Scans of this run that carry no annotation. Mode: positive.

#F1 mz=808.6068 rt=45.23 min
806.6547/0.088; 805.5175/0.092; 751.4739/0.140; 750.5062/0.468; 749.5048/0.828; 627.5124/0.096; 626.5167/0.128; 625.5196/0.384; 604.5433/0.124; 603.5276/0.132; 520.3843/0.092; 498.9206/0.092; 497.5488/0.088; 467.2310/0.088; 465.1791/0.100; 447.3861/0.124; 430.9149/0.172; 362.9311/0.132; 361.2767/0.092; 226.9487/0.116; 185.0767/0.148; 184.0740/0.472; 165.0134/0.092; 159.9603/0.096; 158.9655/0.160; 146.9819/1.000; 131.8228/0.096; 94.9359/0.092

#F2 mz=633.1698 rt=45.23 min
362.9236/0.142; 226.9515/1.000; 158.9612/0.210

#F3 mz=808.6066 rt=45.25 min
751.5117/0.239; 750.5120/0.498; 749.5052/0.806; 747.5419/0.179; 738.5404/0.164; 626.5275/0.179; 625.5144/0.592; 604.5323/0.179; 603.5317/0.124; 517.8860/0.149; 469.2834/0.104; 465.2308/0.134; 457.2336/0.114; 448.3925/0.129; 430.9144/0.199; 393.3001/0.139; 389.3005/0.154; 362.9250/0.219; 361.2710/0.099; 228.9560/0.099; 227.9704/0.119; 226.9505/0.512; 206.0470/0.099; 184.0712/0.841; 158.9636/0.189; 146.9807/1.000; 135.1142/0.164; 60.0675/0.119

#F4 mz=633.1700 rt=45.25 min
430.9078/0.065; 362.9253/0.053; 226.9522/1.000; 226.8132/0.053; 158.9633/0.244

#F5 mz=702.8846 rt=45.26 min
563.5010/0.042; 430.9121/0.105; 362.9288/0.268; 339.2879/0.062; 294.9458/0.171; 227.9556/0.088; 226.9514/1.000; 185.0740/0.092; 184.0738/0.897; 158.9655/0.082

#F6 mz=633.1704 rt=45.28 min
362.9203/0.096; 294.9413/0.084; 227.9514/0.060; 226.9507/1.000; 160.9704/0.045; 158.9613/0.244

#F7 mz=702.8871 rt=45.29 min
633.4878/0.052; 563.4984/0.091; 467.1142/0.057; 430.9156/0.132; 362.9281/0.298; 356.0751/0.041; 337.2762/0.077; 294.9379/0.064; 228.9622/0.059; 226.9522/1.000; 185.0727/0.055; 184.0733/0.951; 158.9647/0.171; 157.1617/0.041; 124.9983/0.054

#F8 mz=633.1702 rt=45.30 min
631.4433/0.080; 362.9221/0.098; 294.9405/0.077; 227.9541/0.057; 226.9511/1.000; 158.9650/0.227; 90.9761/0.048

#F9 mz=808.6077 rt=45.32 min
805.5756/0.106; 751.5112/0.138; 750.5102/0.362; 749.5057/0.798; 742.5396/0.170; 702.8693/0.110; 626.5245/0.202; 625.5173/1.000; 604.5361/0.151; 603.5353/0.243; 524.3038/0.165; 470.9305/0.101; 469.9157/0.202; 446.3444/0.193; 435.2955/0.096; 434.2881/0.101; 430.9114/0.096; 392.2327/0.115; 387.2937/0.170; 379.2151/0.096; 361.2692/0.261; 312.0190/0.096; 265.9637/0.156; 243.2111/0.096; 226.9497/0.170; 184.0730/0.830; 146.9822/0.633; 109.0972/0.101

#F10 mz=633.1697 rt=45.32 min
489.4131/0.046; 430.9156/0.052; 383.3078/0.055; 362.9239/0.104; 294.9421/0.044; 227.9588/0.063; 226.9520/1.000; 158.9637/0.251

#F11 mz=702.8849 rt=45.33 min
430.9217/0.055; 362.9276/0.278; 339.3002/0.045; 337.2764/0.074; 294.9352/0.096; 228.9519/0.058; 227.9531/0.045; 226.9520/1.000; 185.0767/0.048; 184.0728/0.634; 158.9652/0.143; 125.0048/0.044

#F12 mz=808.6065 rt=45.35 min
751.5226/0.209; 750.5090/0.153; 749.5126/0.698; 626.6071/0.086; 626.5170/0.287; 625.5202/0.735; 604.5405/0.082; 603.5485/0.082; 547.2984/0.090; 539.2354/0.078; 526.3314/0.105; 431.9131/0.086; 430.9165/0.231; 399.1852/0.078; 361.2713/0.090; 332.2088/0.082; 323.1578/0.078; 294.9322/0.086; 283.1500/0.086; 265.9675/0.127; 226.9517/0.272; 200.9508/0.090; 184.0756/0.645; 158.9628/0.131; 147.0077/0.082; 146.9815/1.000; 138.9261/0.082; 123.1173/0.078

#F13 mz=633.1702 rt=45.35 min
430.9154/0.060; 362.9268/0.051; 294.9375/0.054; 226.9514/1.000; 158.9645/0.226

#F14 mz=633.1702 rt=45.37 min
430.9040/0.045; 362.9265/0.099; 294.9366/0.097; 227.9484/0.053; 226.9512/1.000; 159.9714/0.060; 158.9648/0.328

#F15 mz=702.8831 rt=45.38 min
633.1525/0.044; 430.9190/0.056; 362.9248/0.194; 339.2863/0.047; 337.2734/0.044; 294.9382/0.101; 228.9560/0.044; 226.9516/1.000; 212.0199/0.047; 184.0737/0.877; 158.9651/0.128

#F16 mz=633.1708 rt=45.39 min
631.4327/0.054; 430.9044/0.042; 362.9268/0.141; 294.9398/0.047; 227.9546/0.046; 226.9512/1.000; 158.9634/0.134

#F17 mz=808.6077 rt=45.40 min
751.5149/0.100; 750.5181/0.267; 749.5115/0.498; 746.4604/0.121; 652.4528/0.082; 627.5259/0.196; 626.5243/0.313; 625.5197/0.399; 604.5438/0.078; 603.5323/0.128; 589.3400/0.085; 446.3270/0.117; 435.4111/0.085; 431.3138/0.078; 430.9124/0.150; 401.9274/0.103; 383.3257/0.078; 381.3198/0.085; 362.2690/0.085; 270.9790/0.078; 265.9592/0.121; 226.9549/0.302; 184.0726/1.000; 164.9994/0.103; 158.9607/0.089; 146.9810/0.598; 141.0005/0.093; 117.0674/0.085

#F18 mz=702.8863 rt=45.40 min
633.1390/0.060; 430.9153/0.115; 363.9347/0.051; 362.9237/0.194; 337.2731/0.056; 294.9406/0.120; 227.9546/0.093; 226.9517/1.000; 185.0803/0.057; 184.0736/0.761; 158.9659/0.141

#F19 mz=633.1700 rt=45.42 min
631.4635/0.041; 362.9239/0.084; 294.9405/0.109; 226.9520/1.000; 158.9637/0.129

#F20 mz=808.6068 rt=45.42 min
805.5806/0.151; 751.5572/0.227; 751.5437/0.139; 751.5238/0.169; 750.5090/0.663; 749.5060/1.000; 743.5359/0.139; 742.5468/0.163; 741.5616/0.174; 740.5477/0.180; 738.5298/0.198; 669.4837/0.139; 667.6177/0.139; 626.5306/0.215; 625.5175/0.709; 604.5364/0.267; 603.5304/0.186; 447.3789/0.163; 425.4380/0.157; 401.9442/0.134; 362.9259/0.221; 361.2745/0.232; 265.9578/0.372; 226.9535/0.343; 184.0735/0.634; 146.9831/0.808; 109.8888/0.145; 104.1065/0.145

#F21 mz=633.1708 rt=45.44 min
631.1720/0.055; 411.3541/0.040; 377.2648/0.040; 362.9278/0.088; 294.9473/0.051; 227.9542/0.077; 226.9514/1.000; 158.9624/0.229

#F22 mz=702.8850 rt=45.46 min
655.1716/0.044; 634.1830/0.041; 633.1484/0.059; 563.5157/0.045; 561.5295/0.065; 469.1242/0.044; 430.9136/0.074; 362.9268/0.143; 294.9372/0.139; 227.9553/0.041; 226.9516/0.726; 211.0187/0.050; 185.0804/0.045; 184.0733/1.000; 158.9659/0.121

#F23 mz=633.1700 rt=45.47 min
430.9134/0.043; 362.9284/0.076; 294.9337/0.045; 226.9529/1.000; 158.9655/0.184

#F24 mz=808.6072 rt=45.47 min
751.5059/0.069; 750.5170/0.247; 749.5073/0.540; 738.5391/0.069; 671.7441/0.064; 627.5224/0.089; 626.5157/0.219; 625.5208/0.410; 603.5306/0.152; 603.1078/0.064; 437.1931/0.064; 430.9108/0.114; 401.9306/0.078; 387.3536/0.058; 361.2658/0.091; 353.2370/0.058; 325.1049/0.058; 265.9554/0.058; 263.2397/0.125; 226.9521/0.391; 193.1149/0.058; 187.1471/0.064; 184.0732/0.443; 161.1343/0.061; 158.9659/0.169; 148.9885/0.078; 147.9847/0.078; 146.9812/1.000

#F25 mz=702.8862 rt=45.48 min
636.1486/0.046; 633.1490/0.061; 563.5040/0.053; 469.0945/0.076; 430.9147/0.108; 362.9265/0.218; 337.2708/0.070; 294.9369/0.098; 227.9584/0.092; 226.9525/1.000; 184.0732/0.718; 158.9649/0.128

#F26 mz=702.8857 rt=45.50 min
656.1399/0.041; 635.1456/0.072; 633.1486/0.046; 561.5327/0.053; 430.9188/0.087; 364.2508/0.047; 362.9250/0.269; 339.2910/0.086; 294.9376/0.162; 227.9548/0.041; 226.9513/1.000; 185.0761/0.078; 184.0737/0.802; 158.9629/0.156

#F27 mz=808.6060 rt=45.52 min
751.5067/0.219; 750.5236/0.427; 749.5095/0.677; 742.5735/0.120; 702.8530/0.109; 670.5025/0.141; 627.5349/0.120; 626.5187/0.172; 625.5170/0.708; 622.4829/0.115; 603.5419/0.182; 506.3535/0.146; 498.8995/0.182; 472.9514/0.125; 467.3904/0.120; 388.2852/0.151; 378.9013/0.115; 362.9264/0.188; 301.2202/0.125; 251.0177/0.109; 227.9554/0.120; 227.2446/0.120; 226.9531/0.516; 223.8051/0.120; 184.0744/0.630; 180.9893/0.125; 146.9812/1.000; 50.9764/0.120

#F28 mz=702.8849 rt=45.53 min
563.4927/0.046; 561.5217/0.047; 430.9180/0.103; 362.9257/0.312; 337.2767/0.065; 294.9377/0.147; 227.9554/0.097; 226.9512/0.930; 185.0768/0.085; 184.0742/1.000; 158.9653/0.093

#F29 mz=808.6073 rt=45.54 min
767.4485/0.119; 751.5145/0.139; 750.5136/0.594; 749.5071/0.767; 738.5491/0.238; 627.5226/0.168; 626.5208/0.495; 625.5218/0.639; 605.5369/0.114; 603.5323/0.124; 528.3493/0.109; 525.3076/0.139; 524.3126/0.163; 437.1972/0.104; 430.9104/0.134; 387.2793/0.104; 356.2814/0.109; 338.3391/0.124; 333.9577/0.104; 265.9556/0.099; 226.9530/0.411; 184.0736/0.693; 179.9851/0.109; 179.1779/0.114; 158.9637/0.247; 148.9885/0.109; 146.9809/1.000; 86.0996/0.129

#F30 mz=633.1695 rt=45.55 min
631.4484/0.045; 630.4150/0.042; 227.9518/0.050; 226.9511/1.000; 158.9628/0.202

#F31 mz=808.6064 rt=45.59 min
751.5040/0.102; 750.5107/0.321; 749.5101/1.000; 747.5177/0.085; 742.5549/0.075; 740.5604/0.119; 739.5707/0.099; 626.5193/0.171; 625.5147/0.372; 603.5462/0.119; 600.5028/0.079; 567.8828/0.085; 455.3013/0.082; 401.9457/0.072; 388.2929/0.072; 363.9624/0.072; 362.9280/0.109; 361.2627/0.079; 242.9288/0.068; 228.8958/0.065; 226.9550/0.157; 204.1450/0.092; 184.0749/0.188; 164.0050/0.075; 158.9636/0.154; 146.9820/0.850; 142.1265/0.092; 123.0775/0.068

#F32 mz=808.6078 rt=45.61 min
762.1581/0.120; 751.5213/0.177; 750.5093/0.558; 749.5059/0.990; 740.5800/0.135; 656.0833/0.120; 626.5181/0.161; 625.5175/0.693; 604.5667/0.130; 603.5363/0.224; 469.2614/0.125; 465.2261/0.167; 451.1860/0.120; 430.9167/0.235; 362.9196/0.214; 361.2603/0.260; 290.1711/0.115; 269.2373/0.115; 267.2673/0.172; 265.9597/0.161; 264.2854/0.109; 262.2564/0.120; 226.9510/0.604; 184.0714/0.813; 165.0057/0.141; 157.1065/0.125; 146.9815/1.000; 98.9821/0.115

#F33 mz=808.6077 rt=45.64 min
751.5169/0.218; 750.5039/0.310; 749.5114/0.449; 741.5497/0.086; 740.5692/0.083; 681.4447/0.076; 627.5167/0.099; 626.5125/0.188; 625.5160/0.403; 617.5617/0.079; 603.5318/0.178; 528.3486/0.112; 487.2960/0.073; 430.9003/0.073; 420.3354/0.073; 411.3312/0.089; 401.9467/0.073; 387.2775/0.069; 362.9258/0.096; 362.2726/0.106; 310.9203/0.076; 266.9814/0.069; 226.9525/0.294; 224.0638/0.069; 184.0727/0.403; 164.0048/0.079; 158.9749/0.096; 146.9823/1.000

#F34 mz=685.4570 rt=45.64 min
480.3167/0.679; 479.3207/0.250; 442.3038/0.357; 411.3217/1.000; 364.9263/0.357; 332.2084/0.428; 315.2180/0.339; 311.2570/0.357; 305.2393/0.357; 297.2958/0.518; 281.1360/0.500; 281.0060/0.357; 265.1491/0.357; 226.9498/0.321; 158.9686/0.446; 155.0178/0.357; 146.9954/0.357; 120.9932/0.339

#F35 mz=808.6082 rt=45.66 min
753.4948/0.112; 751.5223/0.227; 750.5032/0.277; 749.5101/0.642; 744.5062/0.177; 739.5543/0.108; 627.5175/0.108; 626.5201/0.158; 625.5122/0.592; 603.5385/0.265; 566.8961/0.096; 525.3257/0.088; 507.3395/0.115; 498.9042/0.092; 471.2794/0.088; 469.2617/0.085; 469.2014/0.081; 430.9188/0.154; 362.9271/0.085; 361.2751/0.158; 352.0382/0.085; 311.9238/0.085; 226.9513/0.315; 184.0740/0.427; 158.9650/0.158; 146.9813/1.000; 146.1218/0.100; 119.0851/0.085

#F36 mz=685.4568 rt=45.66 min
683.4401/0.322; 647.5563/0.407; 479.3226/0.339; 412.3091/0.237; 411.3217/0.627; 399.2443/0.356; 393.2921/0.407; 362.9288/0.593; 311.3007/0.373; 297.2719/0.390; 251.0805/0.407; 226.9530/1.000; 184.0744/0.356; 158.9586/0.356

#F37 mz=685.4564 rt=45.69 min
683.4366/0.530; 683.2474/0.559; 619.5132/0.471; 615.4988/0.412; 479.3000/0.471; 441.2470/0.647; 430.9012/0.677; 413.3251/0.471; 411.3236/0.500; 297.2790/0.559; 247.0989/0.647; 226.9534/0.971; 184.0749/1.000; 158.9640/0.882

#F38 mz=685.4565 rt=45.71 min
670.3535/0.455; 626.6219/0.477; 620.5344/0.386; 618.5905/0.477; 581.3367/0.455; 493.3585/0.591; 445.3031/0.432; 430.9142/0.545; 412.3363/0.545; 411.3173/0.409; 362.9204/0.613; 325.2232/0.477; 324.9579/0.477; 311.2924/0.455; 297.2790/0.887; 226.9532/1.000; 184.0703/0.796; 159.9705/0.500; 149.1414/0.455; 147.0028/0.432; 90.9760/0.545

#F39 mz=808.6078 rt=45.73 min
751.5276/0.115; 750.5118/0.207; 749.5040/0.541; 748.6888/0.079; 742.5775/0.095; 740.5576/0.138; 627.5243/0.098; 626.5184/0.161; 625.5164/0.289; 603.5260/0.131; 534.9497/0.085; 465.2360/0.072; 437.3089/0.075; 432.9261/0.098; 430.9044/0.105; 388.2888/0.079; 362.9253/0.164; 361.2731/0.184; 294.9398/0.105; 265.9609/0.098; 226.9524/0.216; 185.0791/0.075; 184.0726/0.633; 155.0847/0.079; 146.9807/1.000; 142.1596/0.075; 129.9922/0.072; 86.0073/0.079

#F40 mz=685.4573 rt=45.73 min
681.5536/0.353; 650.9147/0.324; 617.4876/0.309; 615.4686/0.309; 540.4727/0.279; 479.3151/0.441; 451.2335/0.309; 413.3134/0.382; 411.3182/0.412; 396.3100/0.324; 375.3079/0.309; 375.2450/0.309; 362.9208/0.427; 298.2873/0.324; 232.9258/0.338; 227.9522/0.279; 226.9529/1.000; 198.9798/0.294; 185.0748/0.309; 179.0340/0.324; 162.9385/0.294; 159.1039/0.353; 158.9585/0.294; 123.0399/0.279

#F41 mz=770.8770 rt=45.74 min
768.5582/0.160; 768.4854/0.089; 729.4883/0.051; 709.4749/0.073; 633.5307/0.046; 628.5410/0.113; 627.5349/0.046; 585.4808/0.087; 498.9109/0.087; 441.2382/0.071; 439.2344/0.048; 432.9089/0.048; 431.9123/0.093; 430.9126/0.344; 411.3135/0.067; 362.9271/0.372; 341.3049/0.081; 294.9400/0.065; 228.9548/0.079; 226.9514/1.000; 226.8160/0.046; 184.0732/0.406; 183.8219/0.053; 164.0076/0.428; 158.9633/0.063; 146.9832/0.115; 138.0836/0.046; 120.9657/0.095

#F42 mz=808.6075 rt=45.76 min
751.5081/0.277; 750.5312/0.312; 750.5230/0.231; 749.5129/1.000; 627.5173/0.156; 626.5191/0.416; 625.5181/0.688; 605.5282/0.156; 604.5461/0.133; 603.5262/0.202; 526.3447/0.144; 507.3665/0.144; 430.9127/0.231; 401.9425/0.173; 387.2887/0.295; 365.3060/0.197; 365.1339/0.139; 361.3652/0.133; 294.9354/0.214; 265.9625/0.231; 226.9540/0.716; 185.0783/0.127; 184.0739/0.462; 163.9986/0.133; 146.9810/0.988; 107.0830/0.173; 90.9741/0.127; 87.0986/0.144

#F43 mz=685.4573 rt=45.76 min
683.4583/0.322; 681.6371/0.322; 680.9054/0.322; 664.0366/0.390; 642.6130/0.356; 619.5264/0.288; 618.5357/0.322; 615.4705/0.390; 547.2936/0.237; 425.3313/0.339; 412.3336/0.288; 412.1261/0.356; 411.4806/0.390; 399.2603/0.220; 345.2451/0.424; 321.2661/0.356; 294.9456/0.407; 226.9502/1.000; 184.0944/0.424; 184.0728/0.576; 158.9623/0.220; 90.9760/0.356

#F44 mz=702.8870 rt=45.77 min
563.5057/0.045; 430.9153/0.103; 362.9230/0.317; 337.2682/0.082; 294.9358/0.091; 228.9545/0.048; 227.9566/0.045; 226.9516/1.000; 185.0806/0.042; 184.0733/0.498; 158.9629/0.139; 125.0039/0.053

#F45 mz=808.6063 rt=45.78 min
751.5175/0.116; 750.5141/0.391; 749.5106/0.573; 742.5510/0.156; 740.5527/0.147; 738.5474/0.133; 669.6378/0.098; 627.5181/0.138; 626.5195/0.240; 625.5184/0.724; 604.5606/0.111; 603.5305/0.147; 525.3110/0.124; 507.3530/0.102; 469.9296/0.133; 465.2350/0.129; 451.2135/0.102; 446.3315/0.102; 430.9187/0.178; 411.3193/0.107; 365.3027/0.133; 362.9179/0.111; 362.3144/0.102; 361.2682/0.231; 226.9499/0.325; 184.0729/0.609; 146.9819/1.000; 121.1048/0.142

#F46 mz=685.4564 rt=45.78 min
683.6211/0.232; 683.3199/0.357; 682.0887/0.357; 681.9641/0.393; 620.5175/0.250; 619.5298/0.679; 615.4936/0.232; 553.2394/0.339; 542.4946/0.393; 503.3798/0.357; 479.4546/0.339; 479.3247/0.393; 412.3379/0.536; 411.3250/0.339; 384.2059/0.357; 311.3027/0.339; 294.9320/0.375; 226.9564/1.000; 184.0737/0.697; 158.9632/0.572

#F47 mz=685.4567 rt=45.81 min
635.5864/0.465; 620.5173/0.302; 619.5436/0.953; 617.3938/0.535; 547.3074/0.325; 484.3163/0.465; 479.3108/0.465; 423.2917/0.465; 412.3163/0.372; 411.3209/1.000; 401.3007/0.535; 362.9428/0.442; 358.1410/0.535; 339.2828/0.488; 297.2740/0.512; 226.9529/0.418; 215.0936/0.442; 205.0835/0.604; 184.0741/0.442; 158.9665/0.488; 146.9786/0.465; 120.9626/0.488; 95.0851/0.558

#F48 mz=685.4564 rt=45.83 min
683.4341/0.300; 674.2036/0.230; 666.9958/0.190; 620.5298/0.290; 619.5324/0.190; 615.5626/0.210; 412.3198/0.350; 411.3253/0.180; 373.2912/0.190; 362.9283/0.130; 343.1536/0.190; 308.2933/0.230; 290.0460/0.280; 281.9333/0.210; 265.2496/0.190; 227.9643/0.220; 226.9501/1.000; 178.1095/0.190; 158.9625/0.320; 146.9762/0.200; 129.1160/0.210; 97.0689/0.210

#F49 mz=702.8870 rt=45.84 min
430.9187/0.115; 362.9269/0.191; 337.2795/0.045; 294.9407/0.042; 227.9619/0.091; 226.9523/1.000; 185.0776/0.050; 184.0727/0.726; 158.9642/0.110

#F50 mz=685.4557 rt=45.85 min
682.6335/0.359; 667.4217/0.415; 650.4328/0.528; 619.5407/0.849; 617.5121/0.359; 617.3195/0.472; 615.1276/0.321; 481.4196/0.415; 479.3164/0.283; 430.9302/0.377; 412.3366/0.623; 411.3220/0.792; 362.9226/0.377; 355.2871/0.359; 331.2596/0.377; 310.2405/0.377; 306.2091/0.359; 211.0857/0.453; 208.0006/0.359; 184.0711/1.000; 172.0799/0.359; 164.0140/0.359; 145.9584/0.377

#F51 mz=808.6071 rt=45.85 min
751.4983/0.173; 750.5175/0.311; 749.5068/0.968; 742.5426/0.125; 738.5588/0.101; 682.4725/0.129; 670.6010/0.097; 627.5228/0.189; 626.5249/0.431; 625.5153/0.286; 603.5299/0.161; 469.3696/0.101; 465.2433/0.121; 430.9086/0.141; 401.9443/0.097; 387.2902/0.125; 375.2449/0.097; 365.2955/0.121; 362.9211/0.129; 226.9509/0.363; 184.0732/1.000; 164.9878/0.105; 164.0137/0.113; 158.9660/0.093; 147.9853/0.181; 146.9812/0.488; 129.9871/0.129; 107.0376/0.093

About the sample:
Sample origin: Homo sapiens
Acquired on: maXis
Sample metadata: clinical group: cystic fibrosis; material: sputum; method: maXis instrument, HPLC
Project: CF sputum HPLC CF v non-CF maxis
MassIVE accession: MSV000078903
